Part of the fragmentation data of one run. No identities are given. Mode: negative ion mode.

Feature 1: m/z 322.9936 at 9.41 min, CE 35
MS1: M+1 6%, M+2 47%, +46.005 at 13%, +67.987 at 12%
mz	INTENSITY
61.9880	25
92.9952	17
96.9597	18
116.9952	19
119.9465	48
166.9924	18
178.9923	27
192.9891	15
198.9982	26
216.9889	55
219.0053	23
254.9865	52
282.9809	100
302.9871	39

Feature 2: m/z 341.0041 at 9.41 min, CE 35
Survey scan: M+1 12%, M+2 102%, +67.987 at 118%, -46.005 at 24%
mz	INTENSITY
92.9953	31
146.9653	19
149.9906	18
150.0037	18
154.9922	21
184.0150	17
192.9889	26
204.9890	27
216.9893	100
236.9952	79
254.9856	78
280.9858	23
292.9835	21
320.9770	22

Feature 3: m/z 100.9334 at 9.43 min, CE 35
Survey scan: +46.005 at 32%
mz	INTENSITY
53.7277	100
88.7753	87

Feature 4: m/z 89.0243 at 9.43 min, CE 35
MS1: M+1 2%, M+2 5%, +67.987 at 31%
mz	INTENSITY
63.9940	18
64.9549	18
68.4052	17
70.4799	16
73.6877	16
74.5704	17
75.5753	18
86.3845	21
86.6145	18
89.0240	100

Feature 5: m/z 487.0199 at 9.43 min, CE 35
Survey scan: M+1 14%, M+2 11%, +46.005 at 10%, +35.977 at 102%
mz	INTENSITY
61.9879	13
110.9752	10
146.9654	9
266.9860	19
272.9946	10
290.9867	6
302.9859	78
316.9828	24
318.9800	7
322.9922	100
342.9988	50
363.0053	31
382.9732	8
383.0115	11

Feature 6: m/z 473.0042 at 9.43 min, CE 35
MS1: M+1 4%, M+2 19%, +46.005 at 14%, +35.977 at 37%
mz	INTENSITY
61.9879	12
81.9031	5
96.9692	15
112.9850	6
278.9857	20
298.9914	6
306.9811	13
326.9868	7
328.9827	100
348.9889	67
368.9948	32
372.9715	5
389.0019	9
392.9784	7

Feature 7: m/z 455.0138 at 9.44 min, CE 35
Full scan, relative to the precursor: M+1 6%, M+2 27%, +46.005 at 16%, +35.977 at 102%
mz	INTENSITY
61.9880	13
112.9851	16
192.9891	11
204.9888	10
254.9861	12
288.9894	10
290.9861	100
304.9821	35
310.9920	63
324.9894	10
330.9980	53
334.9748	9
351.0048	9
374.9863	12

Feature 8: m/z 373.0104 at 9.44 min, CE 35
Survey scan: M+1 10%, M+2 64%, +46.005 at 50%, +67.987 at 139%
mz	INTENSITY
129.9884	11
146.9608	23
154.9922	13
216.9894	19
228.9893	100
242.9861	17
248.9955	90
266.9863	48
269.0019	43
272.9791	17
289.0080	21
292.9851	25
332.9780	30
342.9411	12

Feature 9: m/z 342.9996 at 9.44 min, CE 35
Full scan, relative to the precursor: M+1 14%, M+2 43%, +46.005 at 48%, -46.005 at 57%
mz	INTENSITY
61.9880	15
68.9952	27
79.9176	13
92.9955	16
117.9272	13
130.8993	13
166.9924	18
216.9888	56
232.9835	22
254.9859	39
282.9810	100
282.9973	23
302.9873	35
322.9919	18

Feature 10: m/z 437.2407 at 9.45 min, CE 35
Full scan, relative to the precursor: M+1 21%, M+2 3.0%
mz	INTENSITY
61.9881	100

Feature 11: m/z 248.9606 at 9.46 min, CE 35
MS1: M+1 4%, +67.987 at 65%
mz	INTENSITY
58.3887	2
69.7626	2
70.4828	2
70.8393	2
92.9195	3
112.9853	100
124.4028	2
136.9091	5

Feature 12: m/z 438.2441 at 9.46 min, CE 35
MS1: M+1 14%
mz	INTENSITY
61.9881	100

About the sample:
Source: Vibrio cholerae
MS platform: Thermo Fusion Orbitrap
This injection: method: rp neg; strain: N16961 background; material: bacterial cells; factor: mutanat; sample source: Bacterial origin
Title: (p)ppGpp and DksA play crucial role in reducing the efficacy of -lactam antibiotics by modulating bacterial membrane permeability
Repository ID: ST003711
